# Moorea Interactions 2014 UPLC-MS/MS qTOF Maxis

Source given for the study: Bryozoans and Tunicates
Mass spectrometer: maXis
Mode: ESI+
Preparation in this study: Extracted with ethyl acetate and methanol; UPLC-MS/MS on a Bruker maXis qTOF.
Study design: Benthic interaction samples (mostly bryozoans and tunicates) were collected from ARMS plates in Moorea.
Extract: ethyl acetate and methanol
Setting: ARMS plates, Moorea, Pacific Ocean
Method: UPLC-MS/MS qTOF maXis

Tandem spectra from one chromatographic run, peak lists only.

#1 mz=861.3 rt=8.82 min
183.8 100
99.1 17
467.5 15
857.3 15
76.7 14
130.7 13
414.5 13
510.5 13
729.9 13
378.7 12
779.2 12
84.1 12
476.6 12
158.7 12
422.4 12
512.7 12
122.9 11
652.5 11
803.2 11
450.5 11
846.1 11
861.3 11
226.6 10
411.7 10
534.6 10
857.2 10
362.3 10
581.3 10

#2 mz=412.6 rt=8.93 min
188.7 100
300.7 94
412.6 89
170.7 21
340.7 16
301.7 13
171.7 13
410.7 12
128.8 11
129.7 11
370.5 10
370.6 10
189.7 9
358.7 9
371.3 9
340.8 9
114.7 9
156.8 9
164.9 9
396.7 9
103.5 8
105.4 8
132.9 8
412.8 8
105.9 8
206.7 8
79.6 8
238.8 8

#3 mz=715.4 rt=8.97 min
324.8 100
250.8 72
338.8 67
183.8 58
574.6 46
232.8 37
154.9 34
322.6 31
325.8 30
339.8 27
404.6 27
352.7 25
557.6 25
219.7 24
251.8 23
52.2 22
122.9 22
402.7 22
116.9 21
125.1 20
284.6 20
503.7 20
573.6 20
576.6 20
659.4 20
226.6 20
106.9 20
116.9 20

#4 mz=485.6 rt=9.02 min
485.6 100
373.6 95
374.6 30
243.7 22
412.6 19
220.7 19
325.6 18
139.8 17
137.9 15
400.6 15
414.6 15
446.6 15
100.3 15
225.9 15
360.7 15
480.9 14
482.5 14
483.6 14
202.8 13
320.3 13
390.6 13
162.8 13
227.9 12
257.9 12
482.5 12
261.7 11
310.8 11
312.6 11

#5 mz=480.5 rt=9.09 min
412.6 100
300.6 50
301.6 37
413.6 33
476.5 19
478.5 18
477.5 17
148.8 17
226.7 17
365.6 17
188.7 16
189.7 16
161.9 16
170.8 15
431.6 15
256.2 14
268.1 14
188.7 14
302.6 14
106.9 13
197.9 13
252.7 13
328.7 13
407.6 13
414.6 13
159.8 13
480.5 13
193.8 13

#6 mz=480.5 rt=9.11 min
412.6 100
300.7 56
413.6 22
227.9 19
477.6 19
170.7 17
139.9 17
221.8 15
298.2 15
476.5 15
170.8 15
321.6 15
188.7 14
290.7 14
148.8 14
234.6 13
300.7 13
301.0 13
417.7 13
305.7 13
414.6 13
56.8 13
164.7 12
178.9 12
221.7 12
369.4 12
242.7 12
364.6 12

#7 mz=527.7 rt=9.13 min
282.8 100
283.8 19
390.7 17
527.7 13
269.8 12
310.8 12
391.7 10
525.7 9
82.8 9
412.6 9
311.8 8
94.9 7
417.6 7
180.2 7
211.7 7
296.8 7
515.4 7
135.9 7
220.3 6
106.8 6
488.5 6
271.8 6
286.7 6
303.2 6
465.9 6
311.8 6
413.6 6
255.8 5

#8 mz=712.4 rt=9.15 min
324.8 100
557.6 88
338.7 62
653.4 56
558.6 47
555.6 44
570.6 41
539.6 31
571.5 31
451.6 30
540.6 27
654.4 26
372.7 25
375.7 24
176.9 24
216.8 24
289.5 24
374.7 23
262.7 23
103.8 21
574.6 21
589.4 21
118.9 20
494.9 20
155.8 20
162.9 20
258.0 20
293.8 20

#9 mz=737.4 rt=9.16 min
183.8 100
678.4 44
677.4 37
398.6 36
226.6 35
694.4 32
320.8 31
597.6 29
580.5 28
461.5 27
734.4 27
734.4 26
184.8 26
376.7 26
399.1 26
734.3 25
735.3 25
272.8 24
391.7 24
735.3 24
120.8 23
737.4 23
338.8 22
364.7 22
283.7 22
401.6 22
401.6 21
733.4 21

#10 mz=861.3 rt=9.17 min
183.8 100
601.6 30
226.6 24
726.4 22
861.3 19
471.6 18
520.5 17
541.4 17
222.8 16
352.3 16
486.6 16
515.5 16
602.6 16
524.5 16
490.5 15
858.3 15
76.4 15
482.6 15
735.4 15
184.8 14
490.6 14
583.8 14
613.8 14
130.3 14
171.5 14
526.6 14
677.5 14
552.5 14

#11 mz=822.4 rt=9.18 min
485.6 100
486.6 32
183.8 29
487.6 8
184.8 6
207.7 5
484.6 4
820.3 4
288.5 4
485.7 4
439.6 3
255.9 3
822.3 3
55.5 3
138.4 3
482.5 3
68.9 3
411.1 2
230.8 2
359.8 2
486.4 2
615.4 2
760.3 2
226.6 2
656.6 2
240.6 2
352.5 2
432.7 2

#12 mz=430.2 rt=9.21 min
158.7 100
226.6 84
191.8 32
299.5 30
430.6 30
161.7 29
428.5 29
430.6 26
349.7 26
426.7 26
338.3 25
296.6 24
428.7 24
361.8 23
430.1 23
194.1 22
300.6 22
318.1 22
320.7 22
427.6 22
430.5 22
391.7 22
428.6 22
360.7 21
372.7 21
138.3 20
270.8 20
390.6 20

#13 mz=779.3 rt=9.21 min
183.8 100
388.7 96
167.8 44
777.3 41
163.7 35
404.7 32
464.4 28
735.3 28
391.7 27
390.7 26
389.7 26
226.6 24
734.3 23
158.9 23
641.6 22
723.4 21
740.3 21
118.4 21
278.7 20
439.6 20
438.6 19
718.4 19
779.1 19
438.6 19
134.9 18
306.8 18
779.3 18
120.8 17

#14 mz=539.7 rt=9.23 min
539.7 100
283.8 61
255.9 47
310.8 43
282.8 37
284.8 19
256.9 8
311.8 7
166.9 6
52.1 6
271.7 6
268.8 6
273.8 6
469.6 6
537.7 6
419.3 5
505.9 5
112.4 5
299.8 5
276.4 5
118.9 5
127.6 5
128.4 5
227.1 5
345.6 4
204.2 4
208.7 4
254.7 4

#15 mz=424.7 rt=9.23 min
424.7 100
88.1 32
338.6 24
203.6 15
138.8 15
192.8 15
308.7 15
280.5 14
225.9 13
422.6 13
112.3 13
240.5 13
282.7 12
121.9 12
124.8 12
176.8 12
158.7 11
277.8 11
264.1 10
274.5 10
104.9 9
409.8 9
408.6 9
261.2 8
360.3 8
424.5 8
222.5 7
147.3 7

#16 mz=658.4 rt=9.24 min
658.4 100
261.8 50
515.7 48
598.5 44
517.7 43
521.7 40
656.5 34
499.7 33
508.5 32
497.7 31
328.7 27
655.4 26
274.7 26
464.6 25
658.5 24
518.7 24
320.4 22
376.6 22
599.5 22
273.7 22
291.7 22
529.6 22
246.7 21
522.7 21
442.5 21
600.5 21
140.9 20
655.5 20

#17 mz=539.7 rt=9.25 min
539.7 100
255.9 49
310.8 40
282.8 35
283.8 33
311.8 17
256.9 9
284.8 6
273.8 4
296.8 4
301.8 4
284.8 3
47.8 2
274.8 2
285.8 2
296.8 2
50.9 2
153.8 2
51.4 2
259.0 2
132.4 2
282.3 2
302.8 2
193.9 2
349.0 2
176.9 2
251.3 2
264.1 2

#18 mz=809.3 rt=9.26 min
183.8 100
184.8 20
809.3 15
807.3 14
806.3 14
809.3 13
131.1 12
809.3 12
121.9 12
130.9 12
125.9 11
143.8 10
750.3 10
86.4 10
118.2 10
174.9 10
207.7 10
804.3 10
472.1 10
183.6 9
266.7 9
643.4 9
64.8 9
67.9 9
186.7 9
291.8 9
386.7 9
419.5 9

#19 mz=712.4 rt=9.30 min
557.6 100
558.6 56
324.8 50
553.6 27
653.4 25
539.6 24
554.6 22
391.7 20
261.8 20
338.7 19
710.3 18
571.6 18
709.4 17
228.2 17
553.7 16
548.5 15
576.6 14
75.0 14
709.4 14
154.9 13
503.7 13
710.4 13
150.9 12
213.4 12
557.7 12
204.8 12
391.6 12
118.6 12

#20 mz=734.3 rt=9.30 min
183.8 100
338.7 26
734.3 23
694.4 22
339.8 20
677.4 19
163.7 19
677.4 19
579.5 16
392.7 15
732.3 15
162.9 14
441.7 13
328.6 13
108.9 13
146.6 13
597.6 13
679.4 13
293.9 12
678.4 12
367.7 11
731.4 11
250.8 11
128.9 11
575.7 11
63.6 11
156.9 11
164.9 11

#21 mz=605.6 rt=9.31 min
605.6 100
321.7 50
299.8 47
605.5 35
327.8 31
433.6 23
304.7 20
602.4 20
275.7 18
110.8 17
248.0 15
182.8 14
214.8 14
208.6 14
552.7 13
332.8 13
247.8 13
587.1 13
130.8 12
168.0 12
320.4 12
601.5 12
602.6 12
242.5 12
278.0 12
192.8 12
216.8 12
322.7 12

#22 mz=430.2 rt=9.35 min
226.6 100
158.7 92
227.6 51
430.6 44
320.6 33
197.8 32
364.6 29
236.7 27
389.7 27
418.2 27
426.7 25
123.7 25
208.8 25
293.8 25
430.5 24
53.0 22
134.1 22
208.7 22
229.8 22
382.6 22
164.8 22
316.7 22
428.7 22
428.5 21
225.7 20
311.8 20
396.7 20
340.7 19

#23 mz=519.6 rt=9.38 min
249.7 100
517.6 62
519.6 61
275.7 46
299.9 40
517.6 39
277.7 39
231.8 38
380.6 38
516.5 38
516.6 38
168.5 36
517.4 36
390.6 35
218.8 34
237.1 34
408.6 34
120.9 33
133.0 33
148.9 33
191.8 33
208.8 33
515.6 33
516.6 33
180.8 32
295.7 32
370.7 32
456.6 32

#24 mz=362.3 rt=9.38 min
226.6 100
158.7 91
360.7 61
360.6 52
110.9 46
120.9 42
224.8 38
362.7 38
143.8 36
362.6 36
251.8 34
248.7 33
252.8 32
276.7 28
113.9 27
344.7 27
362.7 27
292.7 26
302.6 26
362.6 26
359.7 25
362.7 25
182.8 23
222.8 21
282.5 21
360.6 20
255.6 16
250.7 15

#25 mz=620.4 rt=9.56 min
620.4 100
617.5 72
218.8 66
134.9 60
218.6 56
148.9 55
183.8 55
436.5 53
311.8 52
160.3 50
310.8 49
425.7 49
617.4 49
446.6 48
615.6 47
175.8 46
278.7 46
221.8 45
520.5 45
616.6 45
139.9 44
148.5 43
187.0 43
488.5 41
182.9 40
226.6 40
270.5 40
169.1 39

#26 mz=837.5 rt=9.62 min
183.8 100
430.2 74
226.6 60
362.3 56
498.1 43
158.7 38
416.7 36
771.2 31
349.9 24
236.8 24
248.7 23
360.4 23
339.7 22
566.0 22
835.2 22
284.7 21
834.2 21
250.7 20
156.8 20
168.8 20
184.2 20
389.6 20
457.5 20
504.3 20
773.3 20
412.5 19
418.7 19
228.3 18

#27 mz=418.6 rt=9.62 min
148.8 100
418.6 65
416.6 47
236.8 32
202.7 29
416.7 29
287.7 27
98.0 25
146.8 25
416.6 25
178.8 24
358.9 24
176.9 23
400.7 23
373.7 23
149.8 21
415.7 21
344.7 20
259.8 19
332.7 19
418.6 18
226.6 17
415.5 17
415.5 16
126.0 13
277.4 13
255.9 12
358.7 10

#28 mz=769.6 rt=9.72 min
226.6 100
183.8 88
766.3 55
362.3 51
430.2 51
699.4 51
767.4 35
226.5 33
498.1 33
722.4 31
769.3 31
518.5 30
626.5 29
700.4 29
431.7 28
222.8 27
728.3 25
519.5 24
146.7 24
294.5 23
91.4 22
288.2 22
338.6 22
363.4 22
632.6 22
765.3 22
141.4 22
701.4 22

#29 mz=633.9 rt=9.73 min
226.6 100
362.3 64
430.2 23
630.5 18
631.5 16
575.4 15
236.7 15
242.8 15
568.5 15
629.4 14
268.7 14
137.9 13
462.1 13
442.6 13
630.4 13
597.4 13
257.8 12
437.6 12
537.4 12
598.0 12
324.8 11
473.7 11
313.8 11
158.7 11
301.7 11
613.6 11
294.5 10
53.1 10

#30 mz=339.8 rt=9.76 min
339.8 100
241.9 28
99.9 28
115.9 26
252.6 26
280.0 23
65.7 22
101.9 21
172.9 21
269.8 21
272.7 21
325.7 19
157.9 19
255.8 19
325.1 12

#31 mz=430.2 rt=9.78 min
158.7 100
226.6 39
90.8 31
180.8 26
370.7 24
299.2 23
426.7 22
388.6 21
428.6 21
114.7 21
360.6 21
236.7 20
160.7 19
176.7 19
202.0 19
135.0 19
97.5 18
400.6 18
194.9 18
430.5 18
430.6 17
317.6 16
368.7 16
381.6 16
310.8 16
291.7 15
276.7 15
128.1 14

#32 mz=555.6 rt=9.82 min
310.8 100
282.8 51
311.8 32
553.7 20
555.6 19
283.8 13
553.6 12
283.8 12
241.9 9
216.6 8
312.8 8
269.8 7
310.7 6
122.9 6
262.8 6
237.6 6
296.8 6
106.9 6
295.7 6
331.6 6
218.6 5
164.6 5
178.3 5
280.5 5
282.8 5
129.4 5
136.9 5
192.8 5

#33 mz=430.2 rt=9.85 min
226.6 100
158.7 70
430.6 30
430.5 23
428.6 13
428.5 12
427.5 12
156.7 11
204.9 11
324.6 11
99.7 11
428.6 10
84.3 10
159.7 10
330.7 10
209.6 10
248.7 10
70.6 10
428.7 9
259.7 9
373.7 9
142.9 9
362.7 9
364.7 8
430.5 8
315.7 8
318.8 7
166.8 7

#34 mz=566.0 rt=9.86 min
226.6 100
158.7 29
562.5 25
310.8 19
564.4 18
530.5 14
276.8 14
561.6 13
192.5 13
244.6 12
102.1 12
109.8 11
562.0 11
562.5 11
187.6 11
200.8 11
508.7 11
282.8 11
317.4 11
142.7 10
225.7 10
229.3 10
468.6 10
496.6 10
559.4 10
565.7 10
137.8 10
138.9 10

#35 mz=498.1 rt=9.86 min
226.6 100
158.7 20
495.5 12
227.6 11
134.8 9
184.6 9
163.8 9
304.7 9
196.8 8
91.4 8
192.9 8
476.1 8
495.5 8
495.9 8
133.2 8
494.6 8
430.6 7
242.5 7
432.7 7
496.5 7
495.5 7
198.8 7
434.2 7
436.5 7
133.9 7
496.5 7
496.0 7
252.5 6

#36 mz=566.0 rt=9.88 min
226.6 100
562.5 22
362.3 21
561.6 14
294.5 12
190.7 11
563.5 11
112.7 10
563.5 10
275.7 10
360.7 10
561.5 10
122.8 10
296.5 10
59.4 10
278.7 10
530.6 10
566.0 10
179.8 9
460.6 9
111.9 9
167.7 9
124.8 9
562.6 9
158.7 8
430.2 8
434.2 8
562.5 8

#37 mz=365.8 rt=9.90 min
202.6 100
158.7 83
144.9 79
184.6 79
137.9 77
226.6 77
250.7 73
162.8 71
90.8 69
304.6 69
148.9 67
206.8 65
304.7 65
121.9 62
304.7 62
362.6 60
136.3 52
317.7 52
308.7 50
304.0 40
169.8 31
188.8 25
293.0 25
179.5 19
69.3 10
273.1 10
297.4 10

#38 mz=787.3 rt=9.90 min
787.3 100
721.4 87
406.7 67
130.0 51
785.3 49
45.2 45
99.3 45
391.7 45
783.3 44
787.4 43
183.8 41
299.0 40
472.6 40
226.6 39
292.7 39
783.3 39
251.6 38
380.3 38
280.2 37
124.8 37
178.9 37
785.4 36
120.9 35
148.6 35
324.6 35
430.7 35
465.6 35
704.4 35

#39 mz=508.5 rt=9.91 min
508.5 100
370.6 60
468.6 49
504.5 32
506.5 31
355.6 26
429.7 24
506.6 24
323.7 22
108.9 22
121.9 22
86.0 21
260.5 21
397.6 21
262.7 20
386.6 19
505.5 19
508.4 19
374.1 19
506.4 18
187.0 18
396.6 18
264.7 17
362.3 17
435.4 17
74.9 16
232.8 16
447.6 16

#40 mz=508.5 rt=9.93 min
508.5 100
506.5 70
504.5 41
397.6 38
446.7 38
464.0 38
396.6 35
408.7 33
468.6 33
505.5 33
278.8 31
508.7 29
504.6 28
247.8 27
248.8 26
306.7 26
370.6 26
501.9 26
508.6 26
252.7 25
276.7 25
408.6 25
321.8 24
213.8 24
215.6 24
274.7 24
479.5 24
136.9 23

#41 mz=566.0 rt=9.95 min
226.6 100
283.8 36
562.5 34
158.7 34
227.6 15
310.8 15
565.7 13
563.5 13
174.8 12
311.7 11
88.0 11
424.2 10
104.5 10
527.9 10
158.9 10
313.8 10
324.6 10
228.6 9
294.5 9
326.8 9
390.6 9
446.6 9
565.6 9
230.8 9
263.7 9
278.7 9
398.9 9
208.7 8

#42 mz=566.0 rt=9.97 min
226.6 100
158.7 40
283.8 30
562.5 21
311.8 17
310.8 17
362.4 13
563.4 11
164.8 11
227.6 10
141.5 10
220.0 9
140.9 9
226.5 9
327.8 9
546.0 8
564.5 8
196.8 8
190.8 8
560.4 8
61.1 8
283.7 8
63.0 7
121.9 7
312.8 7
106.0 7
134.4 7
294.5 7

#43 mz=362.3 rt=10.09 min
158.7 100
360.7 81
360.7 63
211.2 52
360.6 50
226.6 49
255.9 46
359.7 40
245.7 40
276.7 40
362.6 40
89.8 37
276.7 37
316.7 37
156.7 36
302.7 36
301.6 35
99.2 33
192.8 33
58.3 32
136.9 32
344.7 32
90.8 31
218.8 30
316.6 29
342.3 29
362.7 29
217.0 29

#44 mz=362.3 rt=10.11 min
158.7 100
362.6 72
226.6 61
360.7 53
136.8 27
194.8 27
153.8 27
243.8 26
360.6 26
236.7 25
284.0 25
122.2 24
148.3 24
94.3 23
122.8 23
225.8 22
362.7 22
208.8 22
232.7 21
252.7 21
330.6 21
165.8 20
359.6 20
91.8 19
150.8 19
360.6 19
286.7 18
134.8 18

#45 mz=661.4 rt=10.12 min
661.4 100
263.9 47
226.6 40
519.7 35
658.5 34
659.5 30
502.7 29
518.7 29
657.5 26
396.6 24
290.7 24
124.9 23
657.5 23
165.3 22
255.9 22
352.6 22
396.6 21
219.9 21
111.0 19
571.6 19
336.7 19
520.7 19
617.4 19
366.3 18
500.7 18
611.0 18
142.7 17
206.7 17

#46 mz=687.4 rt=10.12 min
687.4 100
685.3 99
684.3 94
684.4 67
226.6 50
684.5 49
687.5 47
231.6 39
684.0 37
684.6 36
487.6 32
546.7 32
583.5 32
649.4 32
436.5 31
348.6 31
575.5 31
516.6 30
570.6 29
106.9 29
533.7 29
543.6 28
683.5 28
192.7 27
416.4 27
504.6 27
685.4 27
65.9 26

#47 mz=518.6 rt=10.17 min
518.5 100
236.8 49
518.4 26
514.6 22
515.5 22
516.4 22
476.6 18
411.6 18
516.6 18
175.7 17
192.8 17
250.7 17
162.9 17
263.7 16
351.6 16
200.6 16
448.6 15
148.8 15
230.6 15
269.4 15
406.6 15
107.8 14
190.8 14
242.6 14
278.7 14
480.5 14
94.9 14
248.7 14

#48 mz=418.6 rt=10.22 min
416.6 100
360.7 81
418.6 68
250.7 65
158.7 60
344.6 60
132.9 59
358.7 51
361.7 51
330.7 50
416.7 50
284.7 49
87.2 47
207.8 47
111.9 45
216.8 45
276.7 45
369.0 45
402.6 45
291.8 44
162.9 42
320.6 42
415.6 42
418.5 42
212.7 41
416.5 41
261.8 38
233.7 36

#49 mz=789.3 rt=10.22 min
789.3 100
226.6 92
183.8 87
362.4 50
720.4 45
285.3 42
784.3 40
660.7 38
786.4 36
506.4 36
787.3 34
785.3 34
272.8 33
164.5 32
786.3 31
250.7 30
310.4 29
386.7 29
420.2 29
92.4 28
743.4 28
297.7 27
736.4 27
609.5 27
672.1 27
109.9 26
523.5 26
786.8 26

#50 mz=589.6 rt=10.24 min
589.6 100
586.6 61
587.6 60
283.8 51
506.1 35
337.8 33
284.8 31
228.8 31
99.9 27
399.6 27
446.7 27
120.9 26
312.8 26
158.7 26
203.8 26
482.5 26
487.7 26
282.8 25
311.8 25
589.7 25
515.6 24
517.6 24
586.3 24
587.6 24
416.7 23
292.7 23
400.6 23
558.0 23

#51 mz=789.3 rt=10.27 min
789.3 100
226.6 76
183.8 49
785.4 48
786.4 43
787.3 34
166.8 33
430.2 33
380.6 31
786.3 30
148.9 30
242.5 30
158.7 29
426.6 28
244.7 27
161.8 27
190.8 26
655.5 26
786.3 26
216.6 26
639.9 26
582.6 25
786.2 25
188.8 24
256.7 24
299.4 24
580.4 24
582.5 24
